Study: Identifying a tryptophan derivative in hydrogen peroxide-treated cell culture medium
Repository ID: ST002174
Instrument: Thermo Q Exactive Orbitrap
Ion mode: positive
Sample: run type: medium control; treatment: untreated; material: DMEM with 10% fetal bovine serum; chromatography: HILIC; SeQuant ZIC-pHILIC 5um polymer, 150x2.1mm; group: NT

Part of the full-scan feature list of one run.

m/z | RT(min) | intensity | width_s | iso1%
702.5061 | 2.76 | 1.7e5 | 23 | -
406.3515 | 2.76 | 1.4e5 | 14 | -
360.3460 | 2.76 | 1.3e5 | 19 | -
191.1426 | 2.76 | 1.3e5 | 25 | -
382.3093 | 2.76 | 1.2e5 | 15 | -
303.2308 | 2.76 | 1.2e5 | 12 | -
689.5580 | 2.76 | 1.1e5 | 31 | -
357.2988 | 2.76 | 1.1e5 | 20 | -
394.3513 | 2.76 | 1.0e5 | 14 | -
352.2624 | 2.76 | 9.6e4 | 14 | -
449.1476 | 2.76 | 9.5e4 | 9 | -
343.3198 | 2.76 | 9.5e4 | 17 | -
208.1691 | 2.76 | 9.4e4 | 13 | -
398.3252 | 2.76 | 9.4e4 | 16 | -
468.3885 | 2.76 | 9.3e4 | 11 | -
716.5209 | 2.76 | 9.3e4 | 21 | -
362.3044 | 2.76 | 9.1e4 | 9 | -
293.6917 | 2.76 | 9.0e4 | 14 | -
386.3406 | 2.76 | 9.0e4 | 9 | -
478.2992 | 2.76 | 7.9e4 | 20 | -
281.2467 | 2.76 | 7.1e4 | 14 | -
429.2890 | 2.76 | 7.1e4 | 15 | -
294.2055 | 2.79 | 3.0e5 | 24 | -
355.3671 | 2.79 | 3.0e5 | 26 | 28
299.2572 | 2.79 | 2.7e5 | 16 | -
340.2835 | 2.79 | 2.2e5 | 20 | -
271.2259 | 2.79 | 2.2e5 | 12 | -
330.2629 | 2.79 | 2.1e5 | 14 | -
417.3559 | 2.79 | 2.1e5 | 20 | -
296.2940 | 2.79 | 1.6e5 | 18 | -
174.0857 | 2.79 | 1.5e5 | 17 | -
334.3093 | 2.79 | 1.3e5 | 14 | -
419.3717 | 2.79 | 1.3e5 | 23 | -
399.2267 | 2.79 | 9.7e4 | 16 | -
314.3042 | 2.81 | 3.3e5 | 18 | -
322.2003 | 2.81 | 2.6e5 | 17 | -
295.2259 | 2.81 | 2.6e5 | 17 | -
147.0649 | 2.81 | 2.3e5 | 22 | -
286.2368 | 2.81 | 2.0e5 | 18 | -
297.2416 | 2.81 | 1.8e5 | 16 | -
